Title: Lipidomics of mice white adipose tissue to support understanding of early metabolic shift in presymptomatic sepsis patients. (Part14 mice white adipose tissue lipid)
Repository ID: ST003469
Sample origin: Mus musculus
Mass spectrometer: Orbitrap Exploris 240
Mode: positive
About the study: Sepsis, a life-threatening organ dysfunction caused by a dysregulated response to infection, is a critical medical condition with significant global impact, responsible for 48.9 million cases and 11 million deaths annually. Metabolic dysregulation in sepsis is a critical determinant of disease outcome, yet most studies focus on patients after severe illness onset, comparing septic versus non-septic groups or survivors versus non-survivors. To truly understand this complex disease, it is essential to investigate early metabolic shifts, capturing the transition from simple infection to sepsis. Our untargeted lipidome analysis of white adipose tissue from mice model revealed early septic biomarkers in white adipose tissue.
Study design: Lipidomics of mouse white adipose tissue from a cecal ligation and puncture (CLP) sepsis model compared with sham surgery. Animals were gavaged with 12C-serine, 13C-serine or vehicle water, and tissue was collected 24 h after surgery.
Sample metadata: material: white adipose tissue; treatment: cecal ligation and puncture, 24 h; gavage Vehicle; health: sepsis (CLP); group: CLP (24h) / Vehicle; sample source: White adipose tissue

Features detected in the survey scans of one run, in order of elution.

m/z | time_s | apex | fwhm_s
1223.085 | 1036 | 2.0e6 | 10
1172.060 | 1036 | 1.8e6 | 9
1076.978 | 1036 | 1.2e6 | 13
300.145 | 1036 | 9.6e5 | 3
1197.071 | 1036 | 3.1e6 | 13
1185.995 | 1036 | 2.6e6 | 11
979.807 | 1036 | 2.4e6 | 7
923.865 | 1037 | 8.8e6 | 6
896.844 | 1037 | 8.6e6 | 5
888.833 | 1037 | 6.2e6 | 7
966.884 | 1037 | 5.4e6 | 6
1159.981 | 1037 | 5.1e6 | 11
1043.971 | 1037 | 3.7e6 | 9
1133.964 | 1037 | 3.0e6 | 11
979.929 | 1037 | 1.5e6 | 7
862.818 | 1038 | 7.5e6 | 4
952.905 | 1038 | 1.8e6 | 6
1034.910 | 1038 | 1.2e6 | 4
1118.014 | 1038 | 8.9e5 | 10
1149.937 | 1038 | 7.4e5 | 7
886.790 | 1038 | 6.8e5 | 4
738.549 | 1038 | 6.7e5 | 11
989.853 | 1038 | 6.1e6 | 6
780.779 | 1038 | 2.2e6 | 4
1005.822 | 1038 | 2.2e6 | 7
836.804 | 1038 | 2.2e6 | 4
1036.926 | 1038 | 2.1e6 | 9
862.860 | 1038 | 1.7e6 | 4
1175.954 | 1038 | 1.1e6 | 8
926.881 | 1038 | 8.0e5 | 7
900.872 | 1039 | 3.7e6 | 4
940.911 | 1039 | 1.7e6 | 6
880.751 | 1039 | 8.0e5 | 7
837.767 | 1040 | 3.7e6 | 3
863.782 | 1040 | 3.4e6 | 4
1143.026 | 1040 | 2.5e6 | 11
1008.893 | 1040 | 1.3e6 | 4
894.847 | 1040 | 1.2e6 | 5
853.739 | 1040 | 9.4e5 | 3
951.835 | 1040 | 5.1e6 | 7
925.817 | 1040 | 2.7e6 | 7
1171.055 | 1040 | 2.7e6 | 27
1145.038 | 1040 | 1.4e6 | 21
1117.009 | 1040 | 1.2e6 | 11
968.810 | 1040 | 8.1e5 | 6
1201.971 | 1040 | 6.6e5 | 7
1119.017 | 1040 | 5.8e5 | 5
844.737 | 1040 | 5.6e5 | 7
869.794 | 1041 | 2.6e6 | 4
882.760 | 1041 | 5.3e5 | 6
1024.921 | 1042 | 3.5e6 | 5
591.571 | 1042 | 2.1e6 | 5
906.887 | 1042 | 1.6e6 | 3
565.555 | 1042 | 1.3e6 | 5
619.602 | 1042 | 1.1e6 | 4
1080.988 | 1042 | 6.4e5 | 5
822.753 | 1042 | 6.3e5 | 4
1107.949 | 1042 | 5.4e5 | 7
838.822 | 1042 | 6.2e6 | 4
894.887 | 1042 | 2.0e6 | 4
967.810 | 1042 | 1.2e6 | 5
438.379 | 1042 | 5.2e5 | 7
843.777 | 1042 | 4.9e5 | 4
968.900 | 1043 | 6.6e6 | 5
977.851 | 1043 | 5.3e6 | 6
993.824 | 1043 | 1.6e6 | 6
937.801 | 1043 | 9.5e5 | 3
911.783 | 1043 | 7.8e5 | 5
885.766 | 1043 | 4.8e5 | 3
1233.072 | 1043 | 4.6e5 | 6
928.905 | 1044 | 5.8e6 | 6
895.808 | 1044 | 3.1e6 | 7
851.785 | 1044 | 2.9e6 | 9
911.862 | 1044 | 2.8e6 | 7
921.822 | 1044 | 2.5e6 | 5
1003.872 | 1044 | 1.1e6 | 9
617.587 | 1044 | 9.0e5 | 5
593.586 | 1044 | 8.8e5 | 3
1175.000 | 1044 | 6.0e5 | 3
820.812 | 1044 | 5.9e6 | 6
902.889 | 1044 | 5.3e6 | 5
881.758 | 1044 | 1.1e6 | 9
893.773 | 1044 | 6.2e5 | 3
898.858 | 1045 | 3.8e6 | 5
1195.058 | 1045 | 2.9e6 | 5
1144.027 | 1045 | 2.3e6 | 11
876.875 | 1045 | 1.6e6 | 5
794.796 | 1045 | 1.2e6 | 7
913.861 | 1045 | 7.9e5 | 4
1148.983 | 1045 | 4.5e5 | 5
1209.072 | 1046 | 6.5e6 | 5
1054.974 | 1046 | 5.4e6 | 10
1169.041 | 1046 | 4.9e6 | 10
1225.102 | 1046 | 2.5e6 | 6
1251.121 | 1046 | 9.2e5 | 5
1173.997 | 1046 | 7.6e5 | 6
954.915 | 1046 | 6.0e5 | 5
1161.996 | 1046 | 4.1e6 | 7
1188.011 | 1046 | 3.1e6 | 7
1235.086 | 1046 | 1.1e6 | 7
